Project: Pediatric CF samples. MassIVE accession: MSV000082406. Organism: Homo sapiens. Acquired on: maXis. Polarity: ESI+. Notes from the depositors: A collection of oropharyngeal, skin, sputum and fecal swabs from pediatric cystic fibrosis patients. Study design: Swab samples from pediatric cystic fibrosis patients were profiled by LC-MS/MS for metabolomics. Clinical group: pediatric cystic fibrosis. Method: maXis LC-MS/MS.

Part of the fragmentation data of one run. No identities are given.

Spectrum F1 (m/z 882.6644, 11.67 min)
109.0988 <124>
144.9826 <85>
161.1519 <75>
217.1921 <74>
221.1112 <76>
226.9426 <74>
227.9494 <86>
229.1328 <87>
287.0373 <82>
299.2003 <112>
366.1356 <90>
379.1444 <90>
399.2544 <85>
410.8591 <91>
460.9690 <73>
473.9709 <85>
544.4117 <74>
561.3264 <91>
583.4033 <73>
627.3221 <115>
631.4193 <94>
649.4832 <89>
674.5034 <79>
679.5024 <87>
749.6201 <74>
816.9680 <87>
818.7184 <74>
834.5413 <74>
859.4986 <75>
878.6979 <78>
879.6040 <85>
879.7410 <112>
880.6480 <155>
880.6929 <152>
880.9600 <103>
882.6634 <1000>

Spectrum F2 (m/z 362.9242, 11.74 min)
78.0427 <53>
90.9775 <56>
105.0291 <541>
105.0622 <78>
106.0337 <117>
158.9574 <76>
159.1066 <39>
163.0712 <1000>
164.0787 <109>
224.0979 <37>
243.0971 <153>
261.1053 <37>
360.3459 <46>
361.1875 <51>

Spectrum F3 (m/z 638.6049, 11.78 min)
115.0722 <68>
117.0874 <46>
142.0936 <40>
149.0977 <37>
167.1023 <42>
175.1336 <42>
178.1684 <42>
181.1162 <53>
197.1319 <47>
228.2033 <33>
234.0248 <59>
261.2121 <39>
277.1871 <41>
283.2604 <909>
284.2654 <160>
309.2767 <49>
311.2920 <1000>
312.2369 <34>
312.2970 <316>
313.1413 <47>
325.1945 <82>
327.2267 <42>
337.1053 <124>
357.2646 <33>
424.3105 <39>
447.2934 <43>
503.3009 <38>
506.6669 <42>
520.6009 <33>
526.8611 <33>
635.5181 <80>
636.4828 <56>
636.5280 <101>
636.5834 <59>
636.9614 <64>
638.6051 <334>

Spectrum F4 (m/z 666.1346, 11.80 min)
115.0710 <208>
117.0873 <885>
145.0982 <184>
157.1201 <275>
175.1300 <662>
185.1140 <208>
214.1406 <143>
233.1720 <337>
244.1628 <202>
283.2612 <252>
291.2128 <206>
309.2773 <168>
311.2928 <693>
313.1984 <157>
325.1980 <220>
332.2147 <221>
349.2571 <139>
365.1310 <161>
387.2304 <236>
389.2472 <575>
429.2765 <171>
438.2782 <202>
438.7953 <235>
439.2835 <139>
447.2944 <457>
505.3355 <514>
506.3460 <171>
561.3599 <225>
563.3739 <427>
564.3797 <288>
619.4107 <176>
621.4232 <331>
663.6013 <219>
664.5259 <184>
664.6213 <1000>

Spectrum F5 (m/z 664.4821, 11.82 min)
115.0724 <267>
117.0858 <638>
137.1031 <172>
157.1194 <260>
175.1297 <1000>
176.1344 <137>
186.1205 <259>
215.1438 <196>
233.1721 <658>
269.2425 <262>
291.2123 <332>
309.2750 <274>
311.2947 <354>
312.2905 <142>
313.1953 <209>
325.1982 <181>
331.2209 <140>
349.2579 <181>
371.2456 <138>
387.2361 <243>
389.2471 <537>
409.2621 <290>
429.2788 <153>
445.2699 <275>
447.2908 <632>
448.2971 <158>
467.3167 <140>
483.3504 <150>
487.3284 <200>
503.3192 <217>
505.3351 <520>
506.3420 <197>
563.3772 <596>
564.3669 <158>
621.4200 <412>
661.5004 <294>

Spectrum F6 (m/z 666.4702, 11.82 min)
99.0735 <154>
115.0711 <260>
117.0865 <1000>
157.1180 <581>
175.1297 <994>
186.1179 <436>
215.1428 <183>
233.1712 <597>
244.1625 <195>
273.1812 <218>
283.2606 <464>
291.2122 <346>
309.2808 <196>
311.2885 <462>
331.2246 <217>
363.2512 <238>
365.1318 <275>
387.2339 <197>
389.2441 <370>
397.2644 <158>
409.2566 <273>
438.2935 <167>
445.2722 <254>
447.2921 <833>
448.2969 <157>
496.8217 <182>
503.3080 <215>
504.3297 <167>
505.3339 <789>
506.3376 <211>
561.3666 <306>
563.3780 <447>
621.4220 <407>
622.4215 <173>
663.5930 <233>
664.6183 <799>

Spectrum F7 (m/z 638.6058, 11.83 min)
101.0932 <36>
121.0639 <33>
123.0748 <32>
149.1223 <35>
167.1045 <46>
222.1495 <30>
256.2338 <31>
266.2695 <31>
279.1822 <32>
283.2589 <817>
284.2667 <115>
301.1430 <32>
309.2758 <33>
310.2824 <42>
311.2910 <1000>
312.2935 <110>
325.1908 <76>
326.2180 <33>
337.0998 <112>
355.3733 <36>
356.3488 <36>
365.1422 <31>
376.1049 <33>
438.2763 <57>
467.3058 <56>
545.3682 <36>
583.3803 <31>
612.9266 <35>
623.4656 <31>
629.1118 <39>
635.5120 <44>
635.5534 <52>
636.4966 <39>
636.5480 <41>
638.6093 <277>

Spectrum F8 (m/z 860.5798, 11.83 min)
99.0755 <44>
159.1126 <44>
175.1269 <88>
216.9240 <49>
217.1577 <53>
221.1444 <48>
247.1556 <44>
283.1436 <46>
293.2078 <67>
301.1740 <44>
325.2177 <57>
331.2095 <54>
337.1023 <48>
369.2947 <47>
396.3524 <52>
409.2135 <53>
439.2738 <50>
466.8060 <45>
496.3216 <66>
515.3709 <45>
550.4157 <48>
581.4226 <46>
603.4108 <49>
641.9272 <53>
662.6198 <160>
680.6198 <49>
792.5947 <1000>
792.6824 <66>
793.6051 <399>
794.6031 <128>
803.2103 <46>
857.6032 <77>
857.7358 <63>
858.6028 <61>
858.6531 <51>
860.5901 <71>

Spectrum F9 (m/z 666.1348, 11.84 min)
99.0763 <338>
115.0724 <210>
117.0862 <606>
157.1167 <380>
175.1290 <826>
186.1213 <418>
215.1549 <187>
233.1714 <684>
273.1877 <260>
283.2614 <285>
291.2132 <428>
309.2775 <187>
311.2874 <763>
331.2069 <226>
349.2503 <203>
380.2432 <206>
389.2526 <621>
409.2641 <323>
409.7660 <199>
438.2780 <416>
445.2732 <172>
447.2906 <657>
448.2911 <183>
467.3067 <283>
496.3256 <207>
503.3210 <205>
505.3358 <698>
525.3548 <188>
545.3671 <220>
561.3702 <287>
563.3778 <683>
564.3843 <269>
619.4166 <171>
621.4193 <866>
622.4201 <262>
664.6212 <1000>

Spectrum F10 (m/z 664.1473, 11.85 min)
108.0803 <113>
115.0689 <141>
117.0876 <759>
157.1161 <284>
175.1305 <599>
186.1169 <331>
215.1423 <195>
226.9443 <141>
233.1732 <1000>
244.1631 <176>
251.1822 <119>
273.1831 <250>
291.2141 <377>
302.2023 <161>
309.2219 <140>
309.2748 <265>
311.2943 <319>
345.2444 <112>
349.2532 <167>
363.2570 <115>
380.2434 <154>
389.2488 <230>
438.2876 <199>
445.2743 <215>
447.2884 <349>
448.2920 <170>
467.3080 <162>
496.3333 <162>
496.8386 <129>
505.3316 <624>
506.3456 <130>
561.3618 <152>
563.3817 <372>
564.3750 <203>
621.4149 <456>
622.4181 <111>

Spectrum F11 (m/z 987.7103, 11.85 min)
87.0382 <140>
115.0747 <144>
117.0892 <147>
118.0921 <106>
157.1188 <199>
159.1336 <118>
175.1266 <328>
186.1185 <188>
206.1428 <129>
215.1357 <120>
233.1723 <278>
270.7125 <150>
273.1831 <203>
290.7256 <123>
291.2125 <368>
300.2307 <150>
349.2616 <138>
357.7731 <148>
360.2450 <179>
386.7953 <120>
389.2509 <125>
389.2920 <209>
407.3043 <115>
622.4272 <122>
679.4653 <185>
737.5077 <207>
853.5810 <123>
976.2239 <127>
984.6484 <111>
984.7220 <435>
984.8048 <114>
985.2250 <315>
985.6720 <132>
985.7236 <257>
986.2073 <387>
987.7150 <1000>

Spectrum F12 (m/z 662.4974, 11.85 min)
108.0798 <167>
117.0871 <600>
157.1196 <257>
175.1304 <1000>
176.1336 <259>
186.1184 <209>
197.1115 <370>
215.1427 <226>
233.1698 <740>
234.1750 <168>
244.1626 <210>
251.1788 <196>
267.1746 <175>
291.2128 <432>
309.2787 <292>
311.2939 <461>
312.2941 <145>
313.1955 <174>
349.2490 <125>
363.2560 <178>
387.2342 <146>
389.2460 <395>
407.2992 <218>
409.2660 <133>
438.2861 <178>
445.2738 <148>
447.2889 <668>
484.3637 <142>
496.3307 <175>
505.3364 <319>
525.3544 <123>
563.3788 <269>
564.3769 <143>
621.4251 <353>
622.4116 <180>
659.4875 <258>

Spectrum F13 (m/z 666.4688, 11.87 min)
115.0699 <407>
117.0884 <473>
157.0998 <187>
157.1188 <435>
175.1291 <546>
186.1176 <269>
215.1440 <205>
233.1693 <530>
244.1668 <292>
247.8299 <236>
255.1541 <222>
273.1858 <310>
283.2584 <287>
291.2152 <288>
309.2783 <290>
311.2928 <402>
331.2057 <304>
365.1351 <298>
380.2432 <191>
389.2492 <758>
409.2694 <250>
438.2824 <254>
447.2910 <1000>
448.2961 <347>
467.3035 <219>
487.3252 <215>
503.3143 <352>
505.3335 <585>
506.3388 <308>
561.3546 <224>
563.3757 <536>
564.3832 <246>
621.4181 <737>
622.4119 <390>
663.5873 <277>
664.6185 <987>

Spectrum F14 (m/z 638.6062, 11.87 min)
169.1013 <35>
205.1469 <31>
213.1067 <40>
256.2285 <41>
283.2605 <1000>
284.2673 <115>
309.2762 <37>
311.2923 <993>
312.2966 <269>
325.1930 <85>
326.2012 <40>
337.1027 <123>
396.9402 <31>
635.4692 <51>
635.5408 <91>
636.5221 <55>
636.6052 <54>
638.6069 <253>

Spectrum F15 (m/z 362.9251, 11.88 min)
105.0301 <1000>
106.0291 <131>
163.0717 <996>
164.0742 <381>
165.0786 <68>
241.2150 <86>
243.0920 <69>
249.0474 <73>
279.1890 <59>
360.1865 <64>
360.3633 <60>
361.2180 <57>
361.3616 <55>

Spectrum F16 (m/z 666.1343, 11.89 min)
115.0724 <273>
117.0866 <798>
157.1189 <513>
159.1340 <172>
166.1248 <198>
175.1306 <618>
186.1219 <379>
197.1105 <211>
233.1727 <446>
283.2595 <187>
291.2151 <392>
292.2175 <219>
309.2790 <310>
311.2938 <459>
313.1967 <216>
351.2199 <244>
371.2357 <192>
380.2474 <207>
387.2345 <187>
389.2499 <710>
409.2709 <248>
438.2883 <362>
438.7864 <231>
447.2907 <677>
448.2953 <287>
466.2979 <216>
467.3057 <265>
496.3255 <258>
505.3348 <1000>
506.3350 <267>
563.3760 <794>
564.3782 <192>
619.4116 <227>
621.4168 <566>
664.6208 <612>

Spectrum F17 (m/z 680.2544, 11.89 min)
337.1017 <443>
338.1075 <65>
365.1341 <1000>
366.1361 <216>

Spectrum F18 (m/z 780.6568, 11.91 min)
102.0514 <98>
132.1668 <125>
133.0820 <88>
139.0617 <79>
147.1060 <100>
149.1302 <129>
151.1089 <139>
180.1842 <80>
197.1364 <103>
209.1262 <78>
223.1489 <113>
226.1508 <80>
235.1684 <125>
249.1433 <101>
249.1871 <101>
255.2281 <1000>
256.2329 <245>
283.2889 <83>
293.1327 <80>
297.0879 <91>
299.2530 <90>
331.2198 <80>
355.1648 <78>
355.2686 <80>
390.9729 <79>
427.2818 <81>
435.3496 <94>
494.3373 <85>
498.3297 <99>
543.8865 <80>
659.4051 <83>
693.5582 <83>
777.5762 <173>
777.6353 <113>
778.6494 <87>
778.7059 <127>

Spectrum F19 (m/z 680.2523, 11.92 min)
337.1022 <455>
338.1045 <133>
365.1335 <1000>
366.1378 <260>

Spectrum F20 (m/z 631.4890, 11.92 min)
99.0420 <62>
125.0934 <61>
157.1178 <52>
165.0910 <67>
176.0411 <47>
187.1308 <57>
193.1213 <43>
207.1698 <49>
209.0896 <56>
214.2529 <43>
226.9637 <57>
227.1975 <76>
237.1018 <58>
237.1454 <68>
241.2144 <49>
255.2272 <89>
289.1709 <58>
308.1878 <46>
309.2787 <161>
312.2985 <64>
317.1743 <43>
319.0432 <50>
319.1855 <1000>
320.1912 <133>
330.2263 <43>
337.3234 <55>
345.2159 <96>
365.1372 <52>
373.2363 <49>
389.2708 <70>
395.2055 <59>
545.4211 <46>
629.4460 <59>
629.4851 <119>
629.5424 <67>
631.4843 <333>

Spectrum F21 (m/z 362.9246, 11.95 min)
105.0290 <793>
106.0319 <77>
106.0445 <143>
135.0406 <66>
158.9654 <59>
162.9030 <75>
163.0717 <1000>
164.0731 <242>
165.0777 <106>
243.0978 <100>
292.1994 <78>
347.1744 <57>
360.2386 <57>
361.1652 <74>
361.1987 <94>
361.2357 <57>

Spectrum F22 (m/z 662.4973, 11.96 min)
87.0368 <130>
99.0770 <199>
115.0724 <154>
117.0868 <504>
157.1200 <516>
166.1247 <155>
175.1290 <842>
185.1115 <133>
186.1210 <290>
215.1446 <390>
233.1721 <1000>
244.1626 <388>
269.2464 <130>
273.1888 <225>
291.2123 <206>
309.2774 <222>
311.2906 <424>
313.2012 <217>
331.2229 <131>
349.2558 <186>
389.2477 <552>
390.2554 <162>
425.3101 <130>
429.2793 <147>
438.2966 <130>
447.2899 <674>
448.2985 <167>
503.3196 <124>
505.3322 <872>
506.3401 <161>
541.3888 <133>
563.3797 <493>
564.3770 <260>
616.4592 <136>
621.4164 <484>
622.4220 <127>

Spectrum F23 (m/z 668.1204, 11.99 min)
117.0879 <259>
157.1182 <227>
175.1296 <513>
186.1206 <613>
233.1740 <352>
244.1637 <210>
247.8281 <204>
273.1823 <410>
291.2160 <203>
311.2932 <304>
351.2210 <202>
380.2422 <300>
389.2523 <599>
409.2650 <417>
409.7689 <358>
429.2807 <183>
438.2888 <353>
438.7894 <211>
447.2907 <518>
448.2985 <179>
467.3087 <534>
467.8135 <181>
496.3248 <232>
496.8344 <235>
503.3166 <195>
505.3338 <633>
506.3364 <211>
563.3745 <496>
564.3823 <175>
621.4151 <520>
622.4165 <187>
664.6264 <192>
665.5643 <364>
665.6315 <394>
666.5696 <186>
668.1210 <1000>

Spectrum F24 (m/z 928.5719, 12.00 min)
160.1183 <96>
167.1628 <67>
205.0782 <75>
209.1549 <61>
218.1288 <61>
233.1907 <56>
239.0912 <75>
297.0961 <103>
301.1924 <61>
365.1281 <59>
383.2428 <61>
387.2540 <74>
391.7269 <72>
403.2838 <64>
407.3222 <70>
411.3588 <64>
453.2904 <86>
477.0264 <87>
502.2447 <77>
613.4786 <86>
614.4768 <63>
619.4276 <61>
647.4617 <61>
711.3855 <62>
727.5460 <75>
762.0426 <59>
792.3641 <55>
792.5975 <1000>
793.5957 <342>
794.5980 <182>
794.6486 <58>
855.2092 <56>
864.6436 <55>
871.6573 <60>
925.6823 <103>
926.6433 <104>

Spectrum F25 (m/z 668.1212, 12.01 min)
117.0883 <319>
157.1200 <259>
175.1276 <324>
186.1212 <416>
215.1427 <258>
233.1709 <388>
244.1654 <208>
255.1527 <152>
273.1826 <283>
283.2618 <169>
291.2154 <211>
309.2735 <196>
311.2917 <211>
313.1951 <181>
331.2102 <153>
351.2250 <164>
371.2385 <201>
380.2433 <230>
389.2498 <424>
390.2540 <173>
409.2640 <283>
429.2791 <192>
438.2847 <336>
438.7873 <222>
447.2892 <653>
448.2968 <242>
467.3109 <323>
496.3271 <301>
505.3285 <623>
525.3474 <214>
563.3768 <424>
621.4167 <508>
664.6174 <225>
665.5727 <186>
665.6165 <211>
668.1183 <1000>

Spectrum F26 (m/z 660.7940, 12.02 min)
79.0589 <100>
87.0419 <106>
115.0707 <297>
117.0879 <506>
157.1209 <378>
166.1271 <186>
175.1306 <1000>
186.1210 <334>
215.1416 <114>
233.1722 <375>
234.1730 <98>
244.1605 <252>
262.1981 <89>
273.1785 <117>
291.2170 <177>
309.2244 <118>
309.2781 <155>
311.2879 <264>
331.2129 <103>
367.2622 <99>
389.2530 <301>
425.3088 <200>
447.2897 <457>
487.3212 <129>
505.3334 <352>
506.3413 <129>
524.3464 <90>
541.3976 <95>
556.4017 <96>
563.3779 <359>
564.3785 <110>
603.4006 <102>
621.4136 <345>
622.4229 <118>
657.5154 <108>
658.5072 <96>

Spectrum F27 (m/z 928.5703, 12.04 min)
117.0905 <58>
135.1161 <55>
149.0579 <57>
243.1668 <56>
243.2052 <58>
283.1350 <59>
301.0414 <53>
309.2772 <105>
319.1758 <52>
343.2194 <66>
355.0728 <71>
355.2636 <53>
361.0245 <53>
371.1055 <68>
372.1046 <62>
391.3331 <66>
484.3652 <61>
485.3844 <66>
487.2472 <69>
516.9943 <57>
526.3989 <53>
613.4851 <71>
703.5125 <59>
712.5067 <62>
713.4530 <54>
713.5233 <53>
792.5895 <1000>
793.5073 <75>
793.6007 <433>
794.6020 <205>
795.6088 <84>
857.6403 <67>
923.7211 <57>
925.6956 <111>
925.7417 <71>
926.7085 <119>

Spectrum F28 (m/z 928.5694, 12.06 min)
117.0590 <106>
133.0942 <93>
145.0976 <70>
165.0870 <72>
171.1137 <101>
177.1227 <108>
189.1629 <97>
191.9366 <75>
193.1177 <117>
207.1325 <70>
235.1325 <79>
283.2574 <71>
283.2761 <72>
291.2949 <76>
297.0766 <70>
299.0649 <70>
322.1667 <81>
337.1197 <74>
353.2371 <90>
359.0210 <71>
479.4174 <75>
549.4061 <81>
573.4390 <71>
613.4843 <143>
617.4079 <91>
724.5860 <73>
790.5435 <72>
792.5882 <1000>
793.5424 <120>
793.6014 <454>
794.6100 <114>
827.5930 <72>
842.9536 <85>
925.6785 <149>
926.1263 <74>
926.6962 <96>

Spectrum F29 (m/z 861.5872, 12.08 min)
99.0763 <80>
117.0901 <62>
119.0863 <68>
128.0751 <63>
175.1297 <80>
203.1833 <89>
215.1345 <66>
226.9535 <62>
273.1798 <108>
297.2748 <100>
337.1007 <123>
339.2506 <59>
351.2231 <65>
387.2363 <62>
389.2422 <72>
409.2706 <79>
411.3899 <61>
426.3705 <79>
485.3727 <62>
496.3276 <68>
521.3929 <95>
547.4064 <89>
574.4514 <62>
583.9148 <95>
611.4214 <59>
662.5867 <105>
697.6126 <67>
727.5139 <74>
729.0244 <59>
792.5975 <1000>
793.5989 <753>
794.5936 <191>
814.5745 <65>
842.2499 <92>
857.6568 <87>
859.6249 <125>

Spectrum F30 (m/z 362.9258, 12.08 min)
90.9719 <216>
105.0280 <791>
106.0284 <120>
125.0922 <82>
158.9599 <271>
163.0721 <1000>
164.0743 <122>
221.1474 <72>
226.9347 <60>
231.0962 <93>
243.0936 <289>
244.0280 <58>
281.1372 <62>

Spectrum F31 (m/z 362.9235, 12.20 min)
90.9776 <72>
105.0286 <1000>
106.0320 <118>
135.0427 <61>
158.9644 <193>
163.0460 <86>
163.0731 <996>
164.0767 <238>
165.0794 <93>
226.9485 <72>
243.0963 <226>
305.1937 <81>
361.3632 <58>

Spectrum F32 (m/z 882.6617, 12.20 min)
99.1147 <61>
156.1486 <84>
175.1170 <63>
225.2218 <66>
234.0332 <70>
255.2310 <100>
262.1816 <67>
270.2557 <58>
271.1938 <58>
283.2630 <316>
284.2647 <88>
357.2813 <60>
365.0018 <67>
368.9006 <60>
445.3414 <83>
496.3333 <60>
506.3920 <88>
511.4217 <60>
566.4214 <64>
584.3943 <90>
597.3680 <59>
608.4628 <58>
609.3409 <58>
612.9215 <122>
613.0922 <70>
619.4027 <58>
621.4418 <67>
687.5092 <60>
748.5270 <61>
788.5663 <94>
813.6415 <59>
879.6793 <77>
880.2510 <68>
880.6545 <276>
880.7864 <88>
882.6650 <1000>

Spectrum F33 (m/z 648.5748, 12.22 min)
255.2288 <103>
337.1028 <1000>
338.1045 <124>

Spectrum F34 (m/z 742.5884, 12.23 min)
122.0956 <157>
149.1323 <129>
175.1474 <200>
186.1430 <127>
211.1321 <345>
218.9190 <172>
225.0757 <175>
226.9473 <320>
227.1750 <138>
255.2534 <123>
263.1533 <132>
273.0586 <154>
275.1877 <120>
283.2608 <134>
307.1478 <129>
335.2150 <120>
337.1002 <326>
343.2984 <163>
349.1684 <127>
365.1311 <165>
375.2631 <168>
387.2762 <154>
389.2307 <122>
395.3654 <150>
403.2472 <122>
424.3264 <202>
441.3174 <159>
483.3448 <172>
496.3282 <136>
564.4050 <140>
623.6238 <145>
653.2637 <156>
738.7882 <186>
739.5751 <345>
740.5633 <165>
742.5973 <1000>

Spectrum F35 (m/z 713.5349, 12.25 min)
106.0664 <98>
133.1259 <93>
186.1207 <103>
190.0205 <81>
204.9927 <82>
214.9831 <90>
223.1287 <79>
243.2361 <113>
257.1154 <86>
267.1581 <76>
286.2945 <98>
327.9958 <91>
331.2123 <80>
337.0951 <156>
343.2124 <132>
367.1367 <134>
367.3540 <75>
389.2516 <76>
399.2142 <114>
401.2279 <1000>
402.2330 <322>
409.2689 <79>
467.7967 <96>
514.4335 <95>
586.5032 <75>
606.9947 <77>
650.3888 <75>
667.7834 <86>
694.6024 <96>
709.5779 <139>
710.5956 <84>
711.5250 <97>
711.5724 <155>
711.5996 <242>
711.6533 <82>
713.5297 <952>

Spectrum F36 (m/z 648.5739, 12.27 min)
255.2294 <104>
337.1030 <1000>
338.1075 <138>

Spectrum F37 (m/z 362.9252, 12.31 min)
90.9708 <72>
91.0478 <38>
105.0287 <521>
106.0356 <60>
122.0905 <38>
158.9625 <168>
161.0101 <50>
163.0715 <1000>
164.0735 <131>
252.0282 <36>
348.2777 <51>

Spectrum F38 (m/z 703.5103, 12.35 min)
133.0775 <43>
158.9624 <77>
163.0738 <57>
189.1112 <104>
215.1742 <64>
226.9482 <73>
255.2326 <38>
283.2595 <67>
297.2150 <44>
298.2586 <49>
299.0754 <54>
309.1338 <41>
311.2926 <145>
312.3028 <59>
331.2484 <49>
355.0576 <41>
357.0693 <50>
361.1811 <49>
364.2679 <66>
364.9887 <41>
365.1311 <1000>
379.2759 <51>
389.2427 <63>
390.2355 <39>
393.2698 <50>
401.2015 <65>
417.2653 <57>
429.4099 <58>
431.3488 <61>
447.2973 <41>
447.3629 <52>
450.3813 <39>
557.4423 <44>
700.5754 <63>
701.5262 <140>
703.5186 <312>

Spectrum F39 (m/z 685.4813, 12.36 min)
115.0709 <408>
117.0861 <403>
157.1159 <255>
175.1294 <944>
186.1170 <162>
215.1444 <239>
233.1706 <1000>
234.1783 <151>
244.1641 <178>
291.2106 <144>
331.2253 <153>
360.7550 <129>
365.1388 <153>
380.2425 <251>
387.2235 <139>
389.2495 <441>
390.2537 <128>
400.2546 <149>
403.2493 <130>
409.2630 <222>
410.2725 <138>
437.2771 <124>
438.2842 <234>
438.7837 <236>
447.2923 <529>
448.2914 <183>
467.3085 <178>
496.3267 <133>
505.3296 <587>
525.8477 <144>
563.3773 <381>
621.4121 <409>
622.4229 <208>
666.6340 <191>
679.4577 <726>
680.4637 <126>

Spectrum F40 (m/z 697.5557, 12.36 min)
81.0686 <61>
119.0815 <48>
133.0630 <47>
182.0484 <42>
191.1142 <46>
205.2074 <47>
207.9158 <44>
219.1153 <60>
223.9461 <41>
226.9460 <64>
256.2298 <50>
257.2340 <53>
309.2766 <467>
310.2840 <81>
311.2905 <402>
312.2945 <164>
313.2817 <44>
397.2663 <41>
401.2263 <41>
411.2527 <58>
413.2646 <49>
415.2436 <45>
415.2895 <53>
554.3802 <48>
560.4845 <43>
627.1459 <40>
676.5680 <47>
693.4766 <81>
693.5738 <44>
694.6232 <191>
695.0601 <40>
695.4622 <62>
695.5199 <99>
695.5889 <45>
695.6449 <175>
697.5527 <1000>
